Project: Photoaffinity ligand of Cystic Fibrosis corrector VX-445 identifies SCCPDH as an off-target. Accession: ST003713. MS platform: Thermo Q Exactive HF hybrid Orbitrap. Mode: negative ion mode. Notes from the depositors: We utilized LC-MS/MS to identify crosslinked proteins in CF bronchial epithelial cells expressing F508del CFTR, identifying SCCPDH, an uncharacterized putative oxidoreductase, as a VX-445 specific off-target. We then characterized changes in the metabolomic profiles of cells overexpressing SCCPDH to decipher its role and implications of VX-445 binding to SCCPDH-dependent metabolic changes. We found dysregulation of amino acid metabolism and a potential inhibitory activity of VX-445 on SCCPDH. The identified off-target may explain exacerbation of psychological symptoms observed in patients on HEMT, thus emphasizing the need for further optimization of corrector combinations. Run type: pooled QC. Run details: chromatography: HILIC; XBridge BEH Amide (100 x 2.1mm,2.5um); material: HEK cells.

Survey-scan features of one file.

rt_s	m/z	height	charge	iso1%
92	524.300	2.2e4	-	-
93	173.926	2.6e4	-	-
94	145.050	1.4e5	-	-
94	187.860	3.5e4	-	-
94	143.071	6.1e4	-	-
94	240.911	3.8e4	-	-
94	164.835	3.8e4	-	-
94	189.858	2.2e4	-	-
95	160.841	1.3e5	-	-
95	106.040	7.3e4	-	-
95	162.838	1.3e5	-	-
95	157.050	2.7e4	-	-
97	106.041	1.4e5	-	-
99	117.055	1.5e5	-	-
99	131.071	1.4e5	-	-
99	101.024	1.2e5	-	-
100	241.989	2.2e4	-	-
100	369.035	2.5e4	-	-
100	386.990	2.3e4	-	-
100	132.990	2.3e4	-	-
100	583.040	2.1e4	-	-
100	265.011	2.1e4	-	-
101	742.541	4.9e4	-	-
101	830.594	4.2e4	-	-
101	165.055	2.6e4	-	-
101	790.599	2.5e4	-	-
101	245.103	1.2e5	1	16
101	164.035	6.2e4	-	-
101	321.018	2.9e4	-	-
101	477.018	2.4e4	-	-
102	106.041	9.5e4	-	-
102	142.992	2.6e4	-	-
102	743.545	2.5e4	-	-
102	804.578	1.2e5	1	48
102	831.597	2.5e4	-	-
102	99.926	2.1e4	-	-
102	716.525	4.9e4	1	46
102	700.530	2.2e4	-	-
102	469.029	3.5e4	-	-
102	172.097	2.8e4	-	-
102	185.962	2.4e4	-	-
102	212.998	2.2e4	-	-
103	100.933	7.9e4	-	-
103	215.092	3.1e4	-	-
103	305.023	3.7e4	-	-
103	744.557	2.2e4	1	56
103	73.029	8.0e4	-	-
104	209.004	4.4e4	-	-
104	243.078	4.0e4	-	-
104	451.039	2.9e4	-	-
104	463.003	2.6e4	-	-
104	561.037	2.4e4	-	-
104	391.289	2.4e4	-	-
104	145.051	4.8e4	-	-
104	231.081	3.9e4	-	-
104	337.029	3.5e4	-	-
104	418.996	2.8e4	-	-
104	223.020	2.6e4	-	-
104	367.020	2.3e4	-	-
104	406.996	2.1e4	-	-
104	176.998	4.0e4	-	-
104	219.087	2.8e4	-	-
104	144.923	2.8e4	-	-
104	95.025	2.5e4	-	-
104	523.023	2.1e4	-	-
105	146.057	7.8e4	-	-
105	323.107	2.5e4	-	-
105	187.061	1.1e5	-	-
105	129.019	8.1e4	-	-
105	199.007	5.2e4	-	-
105	87.045	4.4e4	-	-
105	515.015	2.7e4	-	-
105	125.060	2.4e4	-	-
105	229.072	2.4e4	-	-
105	231.087	3.0e4	-	-
105	316.986	2.3e4	-	-
105	307.112	2.3e5	1	17
105	232.932	4.6e4	-	-
105	302.991	2.9e4	-	-
105	117.928	2.3e4	-	-
106	171.012	9.3e4	-	-
106	747.568	5.5e4	1	50
106	235.003	3.6e4	-	-
106	211.105	3.2e4	-	-
106	535.022	2.2e4	-	-
106	552.274	2.1e4	-	-
106	83.025	1.4e5	-	-
106	170.987	6.0e4	-	-
106	152.996	4.2e4	-	-
106	273.098	3.0e4	-	-
106	528.273	2.3e4	-	-
106	490.188	1.5e5	-	-
106	513.176	9.7e4	-	-
106	145.051	5.0e4	-	-
106	553.213	4.7e4	-	-
106	267.010	3.9e4	-	-
106	99.045	3.5e4	-	-
106	299.016	3.3e4	-	-
106	180.033	3.2e4	-	-
106	494.194	2.8e4	-	-
106	447.009	2.2e4	-	-
106	291.099	1.9e5	1	12
106	187.941	9.8e4	-	-
106	115.003	7.4e4	-	-
106	202.087	5.9e4	-	-
106	503.195	5.2e4	1	32
106	791.216	3.5e4	1	59
106	782.640	2.9e4	-	-
106	374.990	2.6e4	-	-
106	230.988	2.1e4	-	-
107	281.070	1.2e5	-	-
107	82.954	8.0e4	-	-
107	506.289	6.2e4	1	32
107	267.075	5.1e4	-	-
107	285.001	4.9e4	-	-
107	349.013	4.8e4	-	-
107	252.994	3.5e4	-	-
107	84.951	3.1e4	-	-
107	759.278	2.5e4	-	-
107	526.165	2.4e4	-	-
107	220.988	2.3e4	-	-
107	343.070	2.3e4	-	-
107	345.018	8.7e4	-	-
107	313.081	8.0e4	-	-
107	432.027	3.9e4	-	-
107	124.991	3.8e4	-	-
107	391.024	3.5e4	-	-
107	286.996	3.3e4	-	-
107	371.015	3.2e4	-	-
107	579.028	2.9e4	-	-
107	514.180	2.7e4	-	-
107	153.981	2.6e4	-	-
107	266.990	2.2e4	-	-
107	334.998	4.1e4	-	-
107	96.960	2.7e4	-	-
107	363.029	2.3e4	-	-
107	633.037	2.2e4	-	-
107	136.862	7.7e4	-	-
107	283.067	4.1e4	-	-
107	331.023	2.6e4	-	-
107	229.937	2.2e4	-	-
107	182.987	2.1e4	-	-
108	245.087	6.7e4	-	-
108	317.007	4.7e4	-	-
108	308.089	2.9e4	-	-
108	274.996	2.6e4	-	-
108	445.012	2.4e4	-	-
108	249.019	2.2e4	-	-
108	438.167	5.3e4	-	-
108	116.928	1.9e5	-	-
108	212.998	2.4e4	-	-
110	74.025	2.1e4	-	-
110	413.005	2.5e4	-	-
110	203.111	3.0e4	-	-
111	353.049	2.3e5	1	20
111	106.040	1.4e5	-	-
112	160.841	1.2e5	-	-
112	204.981	2.2e4	-	-
112	106.040	2.3e5	-	-
112	197.043	2.3e4	-	-
112	144.066	4.4e4	-	-
112	164.835	3.5e4	-	-
113	162.838	1.1e5	-	-
113	173.045	3.4e4	-	-
113	106.041	1.5e5	-	-
114	342.088	3.2e4	-	-
114	257.947	3.4e4	-	-
114	206.915	3.3e4	-	-
114	187.860	1.8e5	-	-
114	189.858	1.2e5	-	-
114	197.807	7.7e4	-	-
114	255.822	3.2e4	-	-
114	257.819	3.0e4	-	-
115	201.997	9.5e4	-	-
115	141.867	7.2e4	-	-
115	257.028	6.1e4	-	-
115	143.864	4.3e4	-	-
115	199.805	3.6e4	-	-
115	191.855	2.6e4	-	-
115	195.810	6.0e4	-	-
115	288.965	2.8e4	-	-
115	116.071	2.2e4	-	-
115	224.827	2.8e4	-	-
116	119.023	6.7e4	-	-
116	216.944	5.7e4	-	-
116	324.993	2.4e4	-	-
116	99.009	1.3e5	-	-
116	158.082	9.4e4	-	-
116	235.918	2.1e4	-	-
116	216.877	2.0e5	-	-
116	134.864	1.4e5	-	-
116	222.830	3.3e4	-	-
116	233.934	1.2e5	-	-
117	171.066	9.8e4	1	14
117	178.050	6.3e4	-	-
117	296.930	4.3e4	-	-
117	300.926	3.3e4	-	-
117	110.975	2.0e5	-	-
117	298.930	7.7e4	-	-
117	115.920	3.1e4	-	-
